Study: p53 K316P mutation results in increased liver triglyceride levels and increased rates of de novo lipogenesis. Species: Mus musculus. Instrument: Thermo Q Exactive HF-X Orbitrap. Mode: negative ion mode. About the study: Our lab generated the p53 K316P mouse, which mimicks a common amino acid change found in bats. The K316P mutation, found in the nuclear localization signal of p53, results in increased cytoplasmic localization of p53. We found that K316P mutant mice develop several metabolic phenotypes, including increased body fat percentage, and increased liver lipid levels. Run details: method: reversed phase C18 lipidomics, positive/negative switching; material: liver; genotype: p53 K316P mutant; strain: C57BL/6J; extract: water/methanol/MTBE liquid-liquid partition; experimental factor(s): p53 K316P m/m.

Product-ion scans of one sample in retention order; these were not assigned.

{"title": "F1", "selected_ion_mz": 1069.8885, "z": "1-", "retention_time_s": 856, "MZ": [78.9577, 168.0422, 191.1220, 255.2319, 302.1888, 540.0396, 635.6776, 703.9366, 753.6388, 1051.4377], "intensity": [89, 72, 27, 100, 64, 28, 32, 36, 48, 35]}

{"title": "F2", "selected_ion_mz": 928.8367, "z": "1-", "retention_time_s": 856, "MZ": [133.0741, 142.0534, 255.2307, 302.1900, 616.6428], "intensity": [49, 46, 54, 100, 60]}

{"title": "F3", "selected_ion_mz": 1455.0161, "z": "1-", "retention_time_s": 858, "MZ": [152.9949, 255.2338, 256.0651, 279.2327, 280.2363, 281.2482, 282.2511, 283.2637, 417.2404], "intensity": [93, 40, 14, 91, 21, 100, 19, 22, 15]}

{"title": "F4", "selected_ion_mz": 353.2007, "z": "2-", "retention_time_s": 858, "MZ": [54.0199, 61.0040, 96.9590, 202.0964, 266.9860, 292.9842, 302.2387, 312.9906, 332.9836, 353.2008], "intensity": [4, 7, 39, 4, 10, 4, 8, 6, 5, 100]}

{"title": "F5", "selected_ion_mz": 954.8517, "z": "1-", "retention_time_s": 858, "MZ": [70.1561, 119.6019, 143.6216, 203.0734, 279.2351, 567.8567], "intensity": [63, 62, 67, 65, 100, 75]}

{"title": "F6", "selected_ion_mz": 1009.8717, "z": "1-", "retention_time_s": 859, "MZ": [78.9580, 85.9329, 127.0325, 168.0430, 255.2322, 753.6274], "intensity": [95, 15, 14, 73, 100, 31]}

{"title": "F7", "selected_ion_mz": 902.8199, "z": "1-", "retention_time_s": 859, "MZ": [188.1169, 197.5252, 224.3911, 639.8975, 706.9577], "intensity": [82, 96, 77, 100, 86]}

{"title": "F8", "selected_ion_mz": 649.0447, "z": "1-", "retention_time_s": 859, "MZ": [60.9996, 61.0028, 302.2339, 389.4410, 435.0215, 649.0442], "intensity": [20, 11, 10, 9, 19, 100]}

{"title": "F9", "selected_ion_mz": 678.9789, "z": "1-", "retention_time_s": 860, "MZ": [100.9784, 166.9918, 291.0711, 297.0853, 314.9855, 568.8841, 620.7944, 678.9772], "intensity": [4, 100, 4, 5, 20, 6, 6, 15]}

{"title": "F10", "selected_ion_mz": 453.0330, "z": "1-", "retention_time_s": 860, "MZ": [119.8355, 143.0103, 185.8569, 213.0139, 232.1447, 302.2358, 412.9975, 453.0343], "intensity": [6, 29, 6, 62, 6, 11, 7, 100]}

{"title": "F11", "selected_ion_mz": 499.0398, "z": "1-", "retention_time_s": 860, "MZ": [61.0096, 123.8556, 302.1905, 348.1793, 365.9574, 395.8312, 453.0337], "intensity": [34, 14, 59, 16, 17, 15, 100]}

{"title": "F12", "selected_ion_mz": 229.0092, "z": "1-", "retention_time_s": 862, "MZ": [229.0091], "intensity": [100]}

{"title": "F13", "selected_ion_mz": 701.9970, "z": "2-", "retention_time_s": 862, "MZ": [152.9952, 218.2409, 218.2621, 255.2329, 256.2365, 281.2488, 282.2519, 283.2609, 391.2267, 417.2362], "intensity": [17, 3, 5, 88, 13, 100, 16, 4, 10, 4]}

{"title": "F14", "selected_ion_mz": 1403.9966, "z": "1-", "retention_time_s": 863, "MZ": [152.9950, 224.0833, 245.2281, 255.2330, 281.2487, 391.2243, 409.2372, 673.4799, 728.3865], "intensity": [39, 4, 3, 100, 47, 22, 6, 15, 3]}

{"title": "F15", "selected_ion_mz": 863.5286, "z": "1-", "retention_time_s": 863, "MZ": [61.0075, 61.0108, 213.0148, 302.2396, 400.2590, 709.2883], "intensity": [39, 70, 100, 64, 39, 47]}

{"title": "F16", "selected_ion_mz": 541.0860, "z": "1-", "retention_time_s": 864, "MZ": [61.0042, 146.8109, 195.0225, 213.0141, 233.0922, 257.0038, 424.7232, 497.0956, 524.4816], "intensity": [6, 3, 7, 79, 3, 5, 3, 100, 3]}

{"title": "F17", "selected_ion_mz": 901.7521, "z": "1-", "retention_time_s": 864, "MZ": [106.3668, 215.6559, 215.6808, 279.8365, 392.3703, 639.1639], "intensity": [28, 100, 61, 32, 28, 36]}

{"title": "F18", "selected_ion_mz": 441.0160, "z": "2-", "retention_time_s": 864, "MZ": [54.3647, 57.2643, 61.0082, 71.0448, 92.9579, 255.0744, 266.7469, 302.1923, 441.0170], "intensity": [5, 5, 11, 5, 5, 5, 4, 7, 100]}

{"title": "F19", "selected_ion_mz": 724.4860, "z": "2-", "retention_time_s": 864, "MZ": [144.2330, 152.9954, 235.4366, 279.2330, 280.2375, 281.2498, 302.2381, 352.5586, 415.2267, 1208.1877], "intensity": [5, 11, 5, 100, 24, 15, 8, 5, 9, 4]}

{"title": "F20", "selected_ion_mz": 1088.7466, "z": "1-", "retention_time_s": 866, "MZ": [101.0711, 125.0224, 143.1180, 155.0820, 186.1238, 197.1290, 282.1829, 787.9261, 893.6191, 1088.7450], "intensity": [52, 38, 95, 88, 95, 72, 44, 45, 63, 100]}

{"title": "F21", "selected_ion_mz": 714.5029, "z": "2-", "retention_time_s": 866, "MZ": [152.9949, 217.9335, 255.2327, 279.2331, 281.2487, 282.2528, 283.2640, 307.2645, 391.2255, 926.3542], "intensity": [18, 16, 90, 19, 100, 18, 6, 26, 13, 6]}

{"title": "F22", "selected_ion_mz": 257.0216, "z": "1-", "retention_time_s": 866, "MZ": [188.9973, 213.0139, 216.9897, 217.0260, 219.8454, 221.8421, 228.9889, 236.9969, 239.1652, 257.0215], "intensity": [13, 100, 41, 44, 26, 44, 18, 26, 13, 70]}

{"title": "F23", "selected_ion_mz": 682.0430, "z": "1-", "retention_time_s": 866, "MZ": [61.0016, 155.1837, 169.9965, 175.0251, 213.0131, 453.0357, 471.1258, 535.6492, 656.9923, 682.0347], "intensity": [45, 24, 21, 20, 34, 100, 22, 24, 23, 44]}

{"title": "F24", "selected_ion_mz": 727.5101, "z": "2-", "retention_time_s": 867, "MZ": [152.9954, 255.2336, 279.2349, 280.2379, 281.2479, 283.2641, 307.2639, 309.2805, 704.3664, 1236.8396], "intensity": [33, 53, 68, 22, 100, 34, 19, 17, 17, 16]}

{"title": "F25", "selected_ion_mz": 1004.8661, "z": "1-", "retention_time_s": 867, "MZ": [75.9529, 159.0173, 277.9260, 327.2263], "intensity": [81, 100, 87, 87]}

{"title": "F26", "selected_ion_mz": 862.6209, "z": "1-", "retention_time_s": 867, "MZ": [61.0055, 61.0088, 209.0547, 213.0137, 306.7608], "intensity": [78, 37, 31, 100, 35]}

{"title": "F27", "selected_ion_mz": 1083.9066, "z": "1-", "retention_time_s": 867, "MZ": [78.9580, 186.8504, 255.2313, 302.1866], "intensity": [94, 60, 72, 100]}

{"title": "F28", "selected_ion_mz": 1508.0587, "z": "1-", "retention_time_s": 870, "MZ": [152.9949, 168.9350, 269.6152, 279.2333, 302.1911, 339.3258, 372.2235, 415.2255, 448.9153, 908.9619], "intensity": [33, 15, 15, 100, 55, 56, 15, 18, 17, 15]}

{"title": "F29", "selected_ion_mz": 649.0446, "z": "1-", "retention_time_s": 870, "MZ": [72.0427, 200.2405, 217.2012, 435.0225, 565.4271, 649.0455], "intensity": [11, 12, 49, 20, 14, 100]}

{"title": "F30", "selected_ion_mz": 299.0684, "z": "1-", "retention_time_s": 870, "MZ": [213.0148, 217.1826, 217.2077, 232.9838, 238.9928, 253.2521, 257.0216, 258.9993, 278.9846, 299.0688], "intensity": [9, 15, 9, 12, 7, 7, 100, 9, 71, 45]}

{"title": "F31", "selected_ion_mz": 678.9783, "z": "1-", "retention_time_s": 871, "MZ": [61.0558, 166.9918, 265.8882, 314.9862, 678.9775], "intensity": [5, 100, 5, 25, 32]}

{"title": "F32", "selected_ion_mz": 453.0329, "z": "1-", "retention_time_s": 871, "MZ": [60.9301, 86.8687, 92.9948, 143.0100, 182.0667, 213.0139, 277.1867, 295.3698, 453.0341], "intensity": [6, 6, 7, 27, 6, 51, 6, 6, 100]}

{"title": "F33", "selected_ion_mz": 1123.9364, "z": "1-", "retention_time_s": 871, "MZ": [78.9582, 168.0420, 216.0278, 283.2639, 452.9559, 526.8359, 577.0335, 601.8954, 779.6434], "intensity": [76, 56, 33, 100, 38, 30, 36, 34, 42]}

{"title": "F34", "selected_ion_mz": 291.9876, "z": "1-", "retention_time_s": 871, "MZ": [77.9645, 228.0248, 277.6918, 291.9872], "intensity": [3, 100, 2, 98]}

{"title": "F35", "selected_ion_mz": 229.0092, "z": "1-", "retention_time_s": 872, "MZ": [229.0092], "intensity": [100]}

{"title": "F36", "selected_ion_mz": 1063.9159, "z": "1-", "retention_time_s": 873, "MZ": [78.9578, 162.9774, 168.0425, 283.2627, 393.1320, 779.6469, 887.7865], "intensity": [100, 15, 53, 85, 14, 35, 15]}

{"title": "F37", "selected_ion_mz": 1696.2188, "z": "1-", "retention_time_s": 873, "MZ": [358.9214, 466.2191, 713.3270, 946.9365, 1041.6368, 1308.6138], "intensity": [44, 69, 100, 51, 51, 50]}

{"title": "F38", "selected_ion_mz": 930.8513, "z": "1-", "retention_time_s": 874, "MZ": [66.4586, 156.1674, 255.2319, 898.3864], "intensity": [20, 20, 100, 23]}

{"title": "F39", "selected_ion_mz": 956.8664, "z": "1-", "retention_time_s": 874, "MZ": [118.9806, 123.9651, 281.2481, 373.1341, 449.1611, 636.5406, 651.1171, 709.2406], "intensity": [57, 52, 100, 54, 55, 56, 50, 67]}

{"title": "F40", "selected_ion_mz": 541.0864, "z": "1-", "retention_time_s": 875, "MZ": [61.0042, 89.9875, 195.0232, 199.1654, 213.0144, 231.0280, 257.0039, 302.1924, 497.0968], "intensity": [6, 3, 10, 3, 84, 4, 7, 6, 100]}

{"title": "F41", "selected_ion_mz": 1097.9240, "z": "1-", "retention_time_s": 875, "MZ": [78.9580, 168.0423, 255.2345, 283.2657, 620.1420, 753.6269, 781.6586, 1037.9020], "intensity": [100, 64, 42, 84, 10, 35, 22, 17]}

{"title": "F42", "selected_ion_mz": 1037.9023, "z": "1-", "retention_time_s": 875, "MZ": [78.9580, 168.0422, 255.2328, 283.2648, 283.3282, 384.4136, 453.8678, 487.7733, 753.6230, 782.7077], "intensity": [100, 68, 29, 50, 14, 14, 15, 13, 22, 13]}

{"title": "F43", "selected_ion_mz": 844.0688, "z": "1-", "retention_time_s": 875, "MZ": [61.0021, 104.8627, 310.9420, 466.7854, 704.1957], "intensity": [100, 52, 53, 53, 56]}

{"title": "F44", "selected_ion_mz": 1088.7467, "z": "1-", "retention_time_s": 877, "MZ": [78.9579, 143.1180, 155.0822, 168.0424, 197.1290, 217.0209, 256.2035, 283.2643, 299.2083, 1088.7433], "intensity": [43, 49, 68, 39, 100, 79, 46, 45, 30, 46]}

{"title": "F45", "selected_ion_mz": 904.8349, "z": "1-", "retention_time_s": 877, "MZ": [70.9712, 125.1489, 137.8170, 139.0874, 255.2326, 828.7150], "intensity": [29, 27, 34, 30, 100, 41]}

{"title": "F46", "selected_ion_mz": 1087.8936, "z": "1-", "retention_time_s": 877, "MZ": [78.9577, 80.6788, 113.7158, 167.5415, 168.0419, 283.2654], "intensity": [72, 57, 63, 60, 83, 100]}

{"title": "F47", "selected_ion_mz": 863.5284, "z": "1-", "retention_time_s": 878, "MZ": [165.9123, 213.0138, 317.6596, 401.0383, 546.2806, 576.5726], "intensity": [77, 100, 86, 82, 89, 86]}

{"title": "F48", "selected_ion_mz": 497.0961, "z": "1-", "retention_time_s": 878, "MZ": [61.0133, 103.0863, 195.0235, 210.1489, 212.9926, 213.0139, 231.0252, 257.0046, 497.0970], "intensity": [9, 5, 10, 5, 6, 100, 6, 7, 49]}

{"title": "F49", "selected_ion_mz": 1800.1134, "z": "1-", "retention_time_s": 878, "MZ": [133.8315, 173.3339, 271.3376, 454.6056, 616.8510, 628.0566, 713.2203, 713.3406, 767.9910, 1317.5153], "intensity": [76, 77, 68, 72, 78, 74, 100, 82, 78, 91]}

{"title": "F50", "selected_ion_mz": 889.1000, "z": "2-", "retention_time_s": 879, "MZ": [215.6541, 215.6806, 227.2022, 302.1987, 530.1253, 774.9894, 1483.0299, 1673.1700], "intensity": [32, 44, 100, 13, 12, 18, 14, 13]}

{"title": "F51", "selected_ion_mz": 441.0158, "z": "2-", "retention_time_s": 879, "MZ": [60.8307, 61.0043, 61.0075, 96.9589, 215.6472, 215.6876, 302.2363, 400.9883, 420.9892, 441.0181], "intensity": [7, 8, 6, 14, 13, 9, 11, 6, 6, 100]}

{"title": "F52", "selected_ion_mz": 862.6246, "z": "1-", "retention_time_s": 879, "MZ": [61.0018, 213.0150, 858.0699], "intensity": [100, 58, 57]}

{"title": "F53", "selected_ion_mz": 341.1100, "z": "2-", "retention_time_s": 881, "MZ": [59.0128, 71.0127, 89.0234, 101.0234, 113.0236, 119.0340, 179.0559, 217.2319, 300.9905, 320.9972], "intensity": [50, 37, 100, 23, 24, 37, 18, 12, 12, 10]}

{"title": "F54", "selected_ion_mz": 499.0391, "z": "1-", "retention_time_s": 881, "MZ": [61.0099, 155.8414, 213.0144, 213.9939, 438.7473, 453.0349], "intensity": [38, 21, 26, 21, 21, 100]}

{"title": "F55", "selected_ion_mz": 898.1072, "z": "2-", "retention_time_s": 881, "MZ": [227.2014, 228.2052, 446.7565, 521.8123, 690.4063, 703.4210, 912.5157], "intensity": [100, 29, 27, 31, 30, 29, 30]}

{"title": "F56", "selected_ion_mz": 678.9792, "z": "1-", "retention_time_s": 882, "MZ": [131.9962, 166.9917, 314.9865, 678.9747], "intensity": [8, 100, 17, 15]}

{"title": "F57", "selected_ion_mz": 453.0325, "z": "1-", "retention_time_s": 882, "MZ": [61.0036, 61.0067, 125.0588, 143.0110, 151.1512, 213.0142, 304.9823, 450.7357, 453.0341], "intensity": [10, 10, 5, 16, 7, 53, 6, 6, 100]}

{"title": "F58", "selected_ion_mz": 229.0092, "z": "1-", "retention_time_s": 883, "MZ": [229.0091], "intensity": [100]}

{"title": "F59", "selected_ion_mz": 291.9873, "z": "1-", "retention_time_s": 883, "MZ": [52.0684, 210.8545, 217.1991, 228.0249, 228.0507, 238.0902, 252.9911, 291.9870], "intensity": [2, 2, 7, 94, 4, 2, 2, 100]}

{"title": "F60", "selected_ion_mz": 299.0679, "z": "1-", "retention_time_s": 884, "MZ": [61.0031, 72.8828, 168.0456, 217.1763, 217.2089, 250.9939, 257.0214, 259.0000, 278.9844, 299.0691], "intensity": [9, 8, 6, 9, 7, 13, 100, 8, 77, 52]}
